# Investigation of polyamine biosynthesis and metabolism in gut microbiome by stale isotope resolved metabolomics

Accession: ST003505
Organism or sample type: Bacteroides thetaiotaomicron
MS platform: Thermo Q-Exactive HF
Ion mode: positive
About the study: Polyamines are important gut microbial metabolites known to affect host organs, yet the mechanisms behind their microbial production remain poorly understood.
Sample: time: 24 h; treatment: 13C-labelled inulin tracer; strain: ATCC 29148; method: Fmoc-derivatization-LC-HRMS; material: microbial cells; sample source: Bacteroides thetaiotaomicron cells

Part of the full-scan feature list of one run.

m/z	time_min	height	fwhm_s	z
85.0766	16.76	4.8e6	2	-
119.5470	16.76	3.9e6	15	-
141.9834	16.76	2.8e6	24	-
129.9793	16.76	2.7e6	12	-
171.0057	16.76	2.1e6	11	-
112.9788	16.76	1.6e6	12	-
154.0050	16.76	1.6e6	7	-
385.9019	16.76	1.6e6	7	-
156.9908	16.76	1.5e6	17	-
92.0374	16.76	1.2e6	34	-
116.0022	16.76	1.2e6	11	-
136.0081	16.76	1.1e6	9	-
214.9558	16.76	1.1e6	4	-
238.9432	16.76	9.8e5	12	-
153.0021	16.76	7.9e5	4	-
94.5213	16.76	7.3e5	9	-
241.9641	16.76	7.1e5	9	-
155.5048	16.77	6.8e6	9	-
232.9282	16.77	5.3e6	9	-
162.0074	16.77	4.0e6	13	-
91.0249	16.77	2.6e6	14	-
173.9294	16.77	2.2e6	12	-
105.4925	16.77	2.1e6	11	-
100.5104	16.77	1.6e6	22	-
93.9846	16.77	1.5e6	16	-
100.0304	16.77	1.5e6	14	-
379.3183	16.77	9.1e5	17	-
111.5380	16.77	9.0e5	10	-
336.2207	16.77	7.8e5	5	-
114.4977	16.78	6.7e6	12	-
103.5079	16.78	3.6e6	3	-
113.5471	16.78	3.5e6	14	-
131.0549	16.78	2.8e6	7	-
101.5280	16.78	2.7e6	15	-
91.5244	16.78	1.8e6	13	-
103.0322	16.78	1.5e6	8	-
395.2926	16.78	1.4e6	13	1
83.5176	16.78	1.1e6	9	-
184.0283	16.78	9.4e5	16	-
100.5296	16.78	9.3e5	14	-
112.0375	16.78	7.1e5	4	-
79.0185	16.79	5.6e6	19	-
108.5368	16.79	5.1e6	15	-
123.5029	16.79	2.6e6	14	-
184.9856	16.79	2.4e6	18	-
132.9029	16.79	1.1e6	13	-
120.0447	16.79	9.6e5	10	-
186.0267	16.79	9.0e5	11	-
113.4995	16.79	8.1e5	11	-
157.0286	16.79	7.4e5	10	-
85.0766	16.80	4.1e6	3	-
126.0055	16.80	3.2e6	9	-
281.9076	16.80	2.7e6	10	-
123.0489	16.80	1.2e6	8	-
279.9107	16.81	4.9e6	10	-
92.5228	16.81	4.1e6	7	-
208.0394	16.81	1.8e6	8	-
320.9374	16.81	1.4e6	9	-
271.9164	16.81	1.2e6	11	-
90.5303	16.81	1.1e6	5	-
322.9342	16.81	9.1e5	9	-
167.4881	16.81	8.7e5	4	-
297.9213	16.82	1.2e6	9	-
104.0084	16.82	9.0e5	5	-
122.5522	16.82	7.9e5	7	-
103.0110	16.82	7.3e5	5	-
104.5074	16.83	4.6e6	5	-
83.5364	16.84	2.7e6	7	-
309.9483	16.84	1.3e6	10	-
138.9977	16.84	1.1e6	4	-
256.8947	16.84	8.9e5	11	-
171.9848	16.85	5.1e6	16	-
173.9818	16.85	2.8e6	13	1
151.9498	16.85	2.2e6	27	-
102.9898	16.85	2.1e6	13	-
283.9064	16.85	1.8e6	9	-
93.5044	16.85	1.5e6	13	-
238.8842	16.85	1.2e6	9	-
103.0109	16.85	8.0e5	2	-
299.9182	16.85	7.8e5	8	-
104.9082	16.85	7.5e5	14	-
104.5074	16.86	4.4e6	14	-
114.0174	16.86	4.8e6	16	-
149.9529	16.86	4.2e6	22	-
153.9486	16.86	1.9e6	22	-
194.9750	16.87	2.9e6	15	-
203.9762	16.87	2.8e6	11	-
115.0159	16.87	2.4e6	17	-
215.9935	16.87	2.2e6	13	-
116.0153	16.87	2.1e6	12	-
233.9667	16.87	2.1e6	11	-
156.0422	16.87	1.3e6	11	-
162.9845	16.87	1.3e6	17	-
272.9975	16.87	1.2e6	11	-
164.9814	16.87	8.7e5	14	-
139.9989	16.88	9.3e5	12	-
208.9550	16.89	4.0e6	13	-
109.9790	16.89	3.6e6	6	-
190.9444	16.89	2.7e6	16	-
130.9584	16.89	1.9e6	14	-
249.9815	16.89	1.6e6	15	-
98.4711	16.89	1.5e6	30	-
88.0237	16.89	1.4e6	4	-
103.9560	16.89	1.2e6	27	-
123.9550	16.89	1.2e6	26	-
167.9635	16.89	9.9e5	14	-
134.9541	16.89	8.3e5	10	-
113.9640	16.90	4.8e6	7	-
182.9025	16.90	4.3e6	31	-
259.9659	16.90	9.1e5	10	-
103.0111	16.90	9.1e5	6	-
117.9839	16.91	1.1e6	17	-
105.9634	16.91	1.0e6	22	-
115.9644	16.91	9.4e5	27	-
132.9553	16.91	9.0e5	14	-
117.4844	16.92	8.4e5	19	-
136.9945	16.92	8.3e5	18	-
125.9538	16.92	7.6e5	25	-
104.0089	16.93	1.0e6	9	-
143.0325	16.93	1.0e6	5	-
109.4793	16.93	7.8e5	14	-
109.9790	16.94	3.9e6	19	-
223.9290	16.94	2.3e6	15	-
138.9977	16.94	1.8e6	13	-
138.4969	16.94	1.5e6	10	-
163.0458	16.94	1.4e6	14	-
129.9924	16.94	1.1e6	15	-
129.4917	16.94	7.3e5	16	-
257.9344	16.95	2.1e6	15	1
127.9893	16.96	4.7e6	11	-
157.9999	16.96	1.0e6	5	-
107.4763	16.96	7.5e5	26	-
89.4659	16.96	2.9e6	28	-
113.9640	16.97	5.5e6	5	1
154.9075	16.97	1.8e6	39	-
118.4844	16.97	1.4e6	18	-
255.9375	16.98	2.9e6	18	1
121.9581	16.98	2.1e6	30	-
235.9926	16.98	1.8e6	14	-
121.0650	16.98	1.2e6	56	-
224.1281	16.98	1.1e6	32	-
183.0003	16.98	7.7e5	9	-
110.0203	16.99	5.7e6	6	-
123.0406	16.99	5.0e6	6	-
151.0052	16.99	3.6e6	6	-
179.0607	16.99	3.0e6	15	-
148.5025	16.99	2.1e6	19	1
221.0170	16.99	1.5e6	20	-
144.0367	16.99	1.4e6	27	-
127.0448	16.99	1.3e6	11	-
137.9975	16.99	1.1e6	14	-
201.0815	16.99	1.1e6	22	-
196.9618	16.99	9.2e5	19	-
208.5058	16.99	7.5e5	18	-
179.9904	17.00	2.3e6	36	-
259.9333	17.00	1.2e6	17	-
99.0141	17.00	9.1e5	11	-
181.9030	17.00	9.0e5	19	-
138.0342	17.01	2.0e6	38	-
263.9876	17.01	1.1e6	20	-
127.4897	17.02	8.4e5	21	-
250.9559	17.03	1.5e6	46	-
157.9950	17.03	7.7e5	13	-
121.9664	17.03	7.1e5	33	-
97.9918	17.04	6.4e6	9	-
196.9978	17.04	2.0e6	20	-
143.0331	17.04	1.3e6	11	-
328.9456	17.04	1.1e6	30	-
189.0815	17.04	9.0e5	22	-
198.0010	17.04	5.9e6	68	-
116.9766	17.05	1.4e6	40	-
104.0091	17.05	9.0e5	14	-
106.9923	17.06	2.7e6	9	-
127.9893	17.08	4.3e6	13	-
88.0237	17.08	1.4e6	8	-
102.9898	17.08	8.0e5	15	-
99.0142	17.10	8.3e5	7	-
122.0195	17.12	1.8e6	48	-
101.0795	17.12	1.7e6	27	-
132.0038	17.12	1.4e6	31	-
162.9959	17.12	1.1e6	16	-
110.0203	17.13	5.8e6	2	-
160.0071	17.13	1.1e6	39	-
121.0272	17.13	1.5e6	68	-
183.5095	17.13	8.3e5	23	-
155.8999	17.14	8.1e5	27	-
143.0335	17.15	1.4e6	8	-
106.9923	17.16	3.4e6	7	-
103.0168	17.17	9.0e5	39	-
103.5080	17.18	3.1e6	4	-
171.9930	17.18	2.0e6	39	-
88.0237	17.18	1.2e6	4	-
110.0204	17.19	6.9e6	4	-
94.0456	17.19	3.1e6	4	-
110.5221	17.19	7.4e5	14	-
172.0014	17.21	2.1e6	37	-
143.0460	17.21	1.2e6	8	-
128.9509	17.21	8.9e5	82	-
173.9105	17.21	8.8e5	40	-
130.9666	17.22	1.7e6	30	-
